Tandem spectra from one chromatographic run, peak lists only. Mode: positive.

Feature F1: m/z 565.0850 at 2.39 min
strong (>30%): 371.0545
medium (5-30%): 195.0365 310.9961 329.0076 565.0807
weak (<5%): 116.9686 184.0743 185.0784 210.9062 268.9519

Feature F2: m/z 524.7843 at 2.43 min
strong (>30%): 184.0738 506.3603
medium (5-30%): 86.0988 104.1088 125.0005 341.3046
weak (<5%): 60.0847 166.0629 258.1111 447.2870 522.7190

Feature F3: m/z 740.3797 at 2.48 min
strong (>30%): 546.3514
medium (5-30%): 487.2786 740.3802
weak (<5%): 104.1083 485.7237 557.3691 681.3619 722.1729

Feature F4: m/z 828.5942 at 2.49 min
strong (>30%): 828.5924
medium (5-30%): 184.0736 546.3510 634.4501 768.3425
weak (<5%): 104.1088 487.2774 768.5053 768.5457 769.4761 769.5169 810.4429 810.4622 810.4900

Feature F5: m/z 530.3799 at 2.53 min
strong (>30%): 489.3209 530.3837
medium (5-30%): 232.9786 321.2092 334.1723 336.2893 471.1679 471.2980 471.3216 489.1792
weak (<5%): 104.1066 146.8738

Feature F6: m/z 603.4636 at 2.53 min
strong (>30%): 321.2096 603.4651
medium (5-30%): 219.1738 339.2224
weak (<5%): 195.0362 203.1479 320.2074 543.2992 550.2672 585.4284 585.5086 601.5917

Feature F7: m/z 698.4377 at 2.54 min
strong (>30%): 698.4330
medium (5-30%): 427.0180 504.3056 515.3641 582.2427 638.1656 638.2995 638.3161 638.3268 639.3555 639.3835
weak (<5%): 195.0382 428.0024 461.2638

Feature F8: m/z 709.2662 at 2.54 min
strong (>30%): 427.0129 709.2719
medium (5-30%): 232.9851 324.9082 445.0247
weak (<5%): 146.8763 366.9515 426.9732 445.0611 515.2401 515.3668

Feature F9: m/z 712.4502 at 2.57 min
strong (>30%): 712.4532
medium (5-30%): 529.3842 581.2438 637.3006 653.3763
weak (<5%): 76.0782 184.0745 428.0172 518.4036 638.3145 639.3134 653.4114 682.3211 710.1842

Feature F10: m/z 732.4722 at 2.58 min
strong (>30%): 732.4792
medium (5-30%): 489.3546 549.4101 613.3578 673.3958 673.4234
weak (<5%): 184.0726 448.9837 449.0038 450.0005 613.3112 660.2996 661.4202 672.4001

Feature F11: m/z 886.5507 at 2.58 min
strong (>30%): 886.5583
medium (5-30%): 539.3754 668.3897 668.4174
weak (<5%): 184.0724 184.0848 219.1738 250.1289 250.1735 321.2099 321.2218 801.4525 826.2691

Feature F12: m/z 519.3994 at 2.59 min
strong (>30%): 239.1612 501.3981 519.4036
medium (5-30%): 303.2325 483.3788
weak (<5%): 195.0997

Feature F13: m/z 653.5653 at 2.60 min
strong (>30%): 637.3077
medium (5-30%): 59.0636 184.0722 393.0909 525.1838 581.2433 581.3212
weak (<5%): 59.0712 371.2310 597.2299

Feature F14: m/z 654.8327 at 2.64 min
strong (>30%): 581.2431 637.3062
medium (5-30%): 337.0230 525.1797 582.2459 638.3083
weak (<5%): 393.0873 469.1165 526.1859 635.3056

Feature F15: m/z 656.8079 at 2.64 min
strong (>30%): 583.2512 637.3051 639.3113
medium (5-30%): 525.1825 526.1837 527.1882 581.2440 582.2505 654.3397 656.8091
weak (<5%): 337.0223 338.0260 393.0840 648.3026

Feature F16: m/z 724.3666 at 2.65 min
strong (>30%): 659.2884 724.3751
medium (5-30%): 88.0776 584.2448 638.3047 659.3221 694.2999
weak (<5%): 87.0593 184.0767 441.9799 541.3809 637.3002 637.3198

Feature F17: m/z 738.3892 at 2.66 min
strong (>30%): 581.2407 637.3055 738.3953
medium (5-30%): 102.0920 525.1982 659.2890 720.3168
weak (<5%): 60.0486 102.1311 393.1183 469.1264 635.3004 644.3276 736.0497

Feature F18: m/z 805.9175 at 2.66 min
strong (>30%): 581.2385 637.3035 656.2795 797.4114 805.9291
medium (5-30%): 525.1955 637.3387
weak (<5%): 184.0777 505.1451 581.2627

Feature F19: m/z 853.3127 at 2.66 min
strong (>30%): 217.0180 659.2871 853.3147
weak (<5%): 484.1174 659.3459 850.5593 850.6293

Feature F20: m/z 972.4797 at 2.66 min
strong (>30%): 637.3061
medium (5-30%): 581.2441 654.3318 972.4810
weak (<5%): 525.1777

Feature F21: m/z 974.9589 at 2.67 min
strong (>30%): 637.3069 659.2875 974.9602
medium (5-30%): 581.2394 638.3073 654.3287 966.4442
weak (<5%): 525.1696 582.2604 639.3230 640.3151 719.3442 971.8525

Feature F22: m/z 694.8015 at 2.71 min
strong (>30%): 579.5349
medium (5-30%): 581.2427 634.4416 637.3046 656.2797 686.2902 694.8043
weak (<5%): 59.0658 184.0741 407.2567 525.1783

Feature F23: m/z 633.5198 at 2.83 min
strong (>30%): 59.0634 633.5197
medium (5-30%): 299.1414 353.1906 353.2045 355.2155 373.2292 443.3255 498.1666 571.1822 573.3211 615.4359 616.1748 631.3416

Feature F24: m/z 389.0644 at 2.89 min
strong (>30%): 116.9689 195.0360
medium (5-30%): 371.0543 389.0630
weak (<5%): 134.9791 152.9895 329.0074

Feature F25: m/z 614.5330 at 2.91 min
strong (>30%): 263.2351 281.2476 317.2697 597.5079 614.5384
medium (5-30%): 245.2251 299.2561 561.4825 579.4916 579.5175
weak (<5%): 69.0717 147.1161 419.3615 437.3925

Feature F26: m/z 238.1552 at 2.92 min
strong (>30%): 116.9695 117.9724 195.0334 196.0372 238.1546
medium (5-30%): 84.0826 112.0550 127.0879 134.9764 135.9810 137.0322 154.0735 196.1499 221.1474

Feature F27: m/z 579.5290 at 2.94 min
strong (>30%): 561.4915 579.5264
medium (5-30%): 59.0702 123.1197 185.1142 267.2346 419.3800 525.4720 543.4741
weak (<5%): 59.0634 139.1138 179.1395 377.3859 385.3469

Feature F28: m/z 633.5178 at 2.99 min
strong (>30%): 633.5245
medium (5-30%): 59.0662 335.1848 353.2033
weak (<5%): 59.0749

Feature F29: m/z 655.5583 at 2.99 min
strong (>30%): 655.5634
medium (5-30%): 59.0647 59.0742 416.3520 426.3327 444.3495 462.3622 638.3086
weak (<5%): 113.0251 206.1179

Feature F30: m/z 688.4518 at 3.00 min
strong (>30%): 688.4484
medium (5-30%): 184.0690 671.3400

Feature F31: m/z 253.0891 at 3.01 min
strong (>30%): 59.0635 116.9687 195.0358
medium (5-30%): 134.9788 253.0893
weak (<5%): 59.0898 88.9372 88.9496 92.9338 114.9517 152.9888

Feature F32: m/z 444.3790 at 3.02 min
strong (>30%): 59.0649 409.3714 444.3745

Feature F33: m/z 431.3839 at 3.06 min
strong (>30%): 116.9696 195.0348 237.0832
medium (5-30%): 134.9778 152.9894 431.3866
weak (<5%): 195.0559 237.1226

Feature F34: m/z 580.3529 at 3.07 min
strong (>30%): 195.0356
medium (5-30%): 116.9676 580.3510
weak (<5%): 116.9800 134.9782 152.9900

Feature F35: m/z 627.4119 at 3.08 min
strong (>30%): 219.1751 627.4136
medium (5-30%): 433.3801 434.3725 610.3808 610.4167
weak (<5%): 167.0714 195.0304 217.0254 239.0020

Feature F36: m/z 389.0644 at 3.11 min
strong (>30%): 116.9685 195.0362
medium (5-30%): 371.0535 389.0646
weak (<5%): 134.9786 152.9902 329.0080

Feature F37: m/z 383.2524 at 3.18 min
strong (>30%): 323.2253 383.2537
medium (5-30%): 323.2497 324.2322 341.2369
weak (<5%): 309.2133 322.1889

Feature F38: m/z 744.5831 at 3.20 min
strong (>30%): 184.0733 685.4512 744.5912
medium (5-30%): 269.2851 539.4370 685.3802 685.4116
weak (<5%): 357.3413 460.1799 539.4648 684.3392 720.5523

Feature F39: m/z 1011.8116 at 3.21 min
strong (>30%): 667.5191 1011.8116
medium (5-30%): 309.2101 727.5384
weak (<5%): 383.2477 401.2577 635.4941 653.5048

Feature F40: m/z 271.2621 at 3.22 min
strong (>30%): 57.0710 59.0727 81.0709 97.1030 127.9602 169.9656 229.2063 253.2223
medium (5-30%): 55.0540 71.0930 83.0884 103.0728

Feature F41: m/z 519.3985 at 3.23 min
strong (>30%): 235.0794 519.4017
medium (5-30%): 195.0331 239.1649 303.2351 459.2669 461.2905 501.2762 501.4056
weak (<5%): 116.9747 134.9787 195.0486 351.3208 377.2670

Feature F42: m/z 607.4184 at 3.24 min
strong (>30%): 165.0896 323.2299 431.3886 607.4150
medium (5-30%): 217.0156 218.0225 411.0405 413.2484 433.9279 602.3511 602.3718
weak (<5%): 99.1192 137.0965 413.0620

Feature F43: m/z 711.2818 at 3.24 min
strong (>30%): 427.0124 711.2829
medium (5-30%): 232.9848 324.9095 445.0155
weak (<5%): 366.9530

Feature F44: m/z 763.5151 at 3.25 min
strong (>30%): 763.5111
medium (5-30%): 309.2122 383.2548 401.2515 569.2969 635.5011 653.5029 704.3948 705.4667 705.5128 722.4456 727.5807
weak (<5%): 419.2344 704.4360

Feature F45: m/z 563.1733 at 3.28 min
strong (>30%): 563.1716
medium (5-30%): 117.0118 369.0434 371.0601 481.2136 533.1653
weak (<5%): 195.0363 281.0370 326.9899 329.0120 561.4009

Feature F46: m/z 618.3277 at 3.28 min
strong (>30%): 618.3314
medium (5-30%): 441.9893 517.2594
weak (<5%): 232.9834 558.1436 558.2419

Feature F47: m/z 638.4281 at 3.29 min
strong (>30%): 582.2487 638.4265
medium (5-30%): 59.0632 354.1941 518.2491 578.2756 582.2930
weak (<5%): 59.0739 143.0844

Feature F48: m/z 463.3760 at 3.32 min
strong (>30%): 177.0908 445.3611 463.3755
medium (5-30%): 151.0760 195.0350 333.2845 385.3457 403.3601 417.3677 427.3546
weak (<5%): 139.0749

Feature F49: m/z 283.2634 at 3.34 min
strong (>30%): 114.9605 227.0883 265.2060
medium (5-30%): 116.9682 121.1023 171.0251 182.1342 266.1521
weak (<5%): 125.1333 127.0674

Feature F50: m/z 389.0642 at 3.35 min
strong (>30%): 116.9685 195.0362
medium (5-30%): 371.0542 389.0644
weak (<5%): 134.9793 152.9889 329.0079

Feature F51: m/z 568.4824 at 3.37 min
strong (>30%): 551.4488 568.4739
medium (5-30%): 313.3071 405.3630 476.3484 497.4466 508.2323 510.3099 515.4453 533.4516 550.3790
weak (<5%): 133.0891 177.1111 551.4729

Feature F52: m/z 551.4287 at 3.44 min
strong (>30%): 551.4252
medium (5-30%): 439.1536 515.4400 533.4497 533.4667
weak (<5%): 217.0152 265.2314 279.2319 431.1727 431.2424 497.4363 505.4612

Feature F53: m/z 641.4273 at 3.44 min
strong (>30%): 219.1743 641.4236
medium (5-30%): 195.0302 195.0426 389.0545 389.0746 623.4250
weak (<5%): 219.1947 371.0504

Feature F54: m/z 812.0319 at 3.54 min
strong (>30%): 618.0046 812.0289
medium (5-30%): 441.9877
weak (<5%): 339.8804 355.8738 515.9007 531.8929 533.9082 575.9585 617.1735 618.1794 749.9479 752.1205

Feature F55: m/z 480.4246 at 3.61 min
strong (>30%): 463.3906 480.4223
medium (5-30%): 295.2031
weak (<5%): 89.0611

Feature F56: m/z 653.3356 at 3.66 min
strong (>30%): 541.1603 597.2258
medium (5-30%): 369.1773 409.0976
weak (<5%): 485.0867

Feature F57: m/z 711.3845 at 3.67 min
strong (>30%): 59.0635
medium (5-30%): 59.0706 651.2409

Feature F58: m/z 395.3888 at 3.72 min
strong (>30%): 201.0447 395.3899
medium (5-30%): 55.0592 57.0740 71.0863 111.1215 140.9872 195.0353 209.1913 233.9839 335.0583 359.3617 359.3760 377.3764

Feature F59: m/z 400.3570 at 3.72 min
strong (>30%): 400.3578
medium (5-30%): 382.3499
weak (<5%): 159.1229 232.9801 382.3329

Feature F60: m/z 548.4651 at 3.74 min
strong (>30%): 531.4274 546.6718 548.4645
medium (5-30%): 95.0979 137.1344 195.0422 251.1974 279.2269 282.0733 377.3048 530.4988 531.4512

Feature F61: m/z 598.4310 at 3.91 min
strong (>30%): 405.3707 598.4338
medium (5-30%): 429.3830 470.3740 527.3727 545.3870 581.4099
weak (<5%): 317.1773 382.2528 429.3707 447.3835

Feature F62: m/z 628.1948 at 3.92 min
strong (>30%): 355.0698 371.1010 445.1197 628.1934
medium (5-30%): 207.0311 223.0631 266.9991 281.0507 297.0835 341.0169 429.0898 593.1570 611.1650 626.2262

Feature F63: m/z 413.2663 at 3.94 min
strong (>30%): 232.9816 293.0067 413.2723
medium (5-30%): 148.8897 217.0169 301.1610 311.0101
weak (<5%): 250.9958 301.1403

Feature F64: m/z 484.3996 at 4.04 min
strong (>30%): 411.2665
medium (5-30%): 175.0153 231.0771 355.2020
weak (<5%): 125.1300 355.2312 409.9680 411.0970 413.2147 424.3109 467.3317

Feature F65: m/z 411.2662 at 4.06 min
strong (>30%): 217.0179
medium (5-30%): 175.0152 231.0759 355.2025 411.2623
weak (<5%): 217.0433 217.1011

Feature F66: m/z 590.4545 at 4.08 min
strong (>30%): 590.4529
weak (<5%): 201.0500

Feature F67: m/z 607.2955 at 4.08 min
strong (>30%): 217.0160 413.2682
medium (5-30%): 607.2886

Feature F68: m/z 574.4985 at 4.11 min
strong (>30%): 419.4237 437.4374 465.4287 539.4760 557.4669
medium (5-30%): 251.2389 255.2382 269.2397 279.2297 279.2432 311.2921 437.4643 521.4581 539.4521

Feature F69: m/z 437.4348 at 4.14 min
strong (>30%): 59.0652 195.0333 376.9978 391.3341 419.3903 437.4381
medium (5-30%): 111.1162

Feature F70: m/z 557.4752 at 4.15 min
strong (>30%): 419.4186 437.4373 465.4277 539.4590
medium (5-30%): 135.1158 163.1510 195.0354 285.2295 287.2688 539.4734

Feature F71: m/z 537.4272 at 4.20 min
strong (>30%): 195.0384 293.2453 537.4276
medium (5-30%): 59.0619 59.0656 332.9994 477.3323
weak (<5%): 59.0733

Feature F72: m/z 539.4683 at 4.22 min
strong (>30%): 539.4702
medium (5-30%): 195.0382 375.0202 521.4193
weak (<5%): 59.0624 69.0737

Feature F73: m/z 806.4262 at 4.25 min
strong (>30%): 806.4262
medium (5-30%): 184.0750 612.1866 746.3905
weak (<5%): 59.0632 611.1806

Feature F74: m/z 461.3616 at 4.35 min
strong (>30%): 383.3318 419.3522 443.3515 461.3597
medium (5-30%): 137.0567 151.0748 173.0964 187.1095 205.1276 215.1075 215.1404 335.3343 401.3437 425.3465

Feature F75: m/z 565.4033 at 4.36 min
strong (>30%): 371.0534
medium (5-30%): 195.0358 310.9955 329.0059 565.4012
weak (<5%): 116.9688 134.9779 268.9496 353.0369 361.2522 369.8893 369.9156 427.3002

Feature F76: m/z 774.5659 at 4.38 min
strong (>30%): 756.5526 774.5584
medium (5-30%): 184.0733
weak (<5%): 185.0748 772.1387

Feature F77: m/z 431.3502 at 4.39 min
strong (>30%): 195.0351 237.0823
medium (5-30%): 116.9693 134.9775 431.3460
weak (<5%): 152.9897 217.0195

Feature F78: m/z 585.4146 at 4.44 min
strong (>30%): 195.0366 585.4101
medium (5-30%): 116.9697 373.0548 567.1077
weak (<5%): 117.9732 196.0374 372.0575 391.0704

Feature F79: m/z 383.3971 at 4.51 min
strong (>30%): 81.0709 183.1204 195.0352

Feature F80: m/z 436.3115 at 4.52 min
strong (>30%): 376.2923 436.3119
medium (5-30%): 374.2730 391.2793 394.2994 419.1707
weak (<5%): 57.0756 98.9739 127.0904 159.1193 315.9948 335.0553 348.2635 376.0217

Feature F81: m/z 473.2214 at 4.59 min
strong (>30%): 417.1595 473.2220
medium (5-30%): 147.0210 165.0315 361.0963
weak (<5%): 57.0740 117.0113 147.1177 159.0207 210.9922 225.0682 229.0025 305.0339 387.1489

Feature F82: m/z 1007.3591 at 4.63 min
strong (>30%): 895.2332 1007.3537
medium (5-30%): 951.2959
weak (<5%): 479.0769 1004.1371

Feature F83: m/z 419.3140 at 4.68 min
strong (>30%): 57.0729 71.0882 127.1509 149.0240 275.1676
medium (5-30%): 71.0950 167.0333 293.1714
weak (<5%): 85.1151 149.0493 225.1634

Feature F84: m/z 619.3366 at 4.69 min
strong (>30%): 223.0582 453.1197
medium (5-30%): 146.1122 195.0326 205.0428 215.1449 271.2006 271.2215 279.1127 509.1788 509.1952 565.2312

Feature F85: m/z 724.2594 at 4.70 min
strong (>30%): 683.2332 724.2587
medium (5-30%): 621.3042 622.3185 623.3165
weak (<5%): 415.1146 510.1950 511.1786 511.1985 565.2452 567.2402 622.2950 627.1663 667.1962

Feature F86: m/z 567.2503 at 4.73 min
strong (>30%): 511.1885 567.2554
medium (5-30%): 223.0526 224.0524 279.1158 280.1219 454.1259 455.1258 510.1861
weak (<5%): 225.0565 272.2039 273.2081 336.1915 455.1585

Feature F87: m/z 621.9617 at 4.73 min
strong (>30%): 453.1231 509.1847 565.2474
medium (5-30%): 215.1429 223.0519 271.2053 279.1141 335.1784 397.0602 433.1540 510.1883 566.2485
weak (<5%): 241.0619 297.1260

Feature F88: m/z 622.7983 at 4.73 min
strong (>30%): 454.1256 509.1826 510.1889 566.2499
medium (5-30%): 223.0518 224.0553 272.2092 279.1135 280.1184 335.1755 336.1808 434.1565 453.1204 565.2469

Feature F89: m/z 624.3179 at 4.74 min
strong (>30%): 624.3174
medium (5-30%): 511.1913 512.1934 568.2533
weak (<5%): 223.0521 224.0562 225.0571 336.1868 337.1842 435.1593 455.1273 456.1329 510.1870 567.2577

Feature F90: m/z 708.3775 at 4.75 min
strong (>30%): 708.3773
medium (5-30%): 88.0785 621.3112
weak (<5%): 70.0688 184.0748 283.0586 345.0118 376.1015 509.2002 565.2373 706.1143

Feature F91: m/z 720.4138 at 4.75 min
strong (>30%): 720.4124
medium (5-30%): 100.1142 184.0726 621.3046 660.2641
weak (<5%): 83.0896 185.0764 269.0272 326.0859 367.1024 368.0990 452.1599 644.2825 678.2669

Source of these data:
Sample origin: Homo sapiens
Material: plasma
Method: QTOF positive mode
Study: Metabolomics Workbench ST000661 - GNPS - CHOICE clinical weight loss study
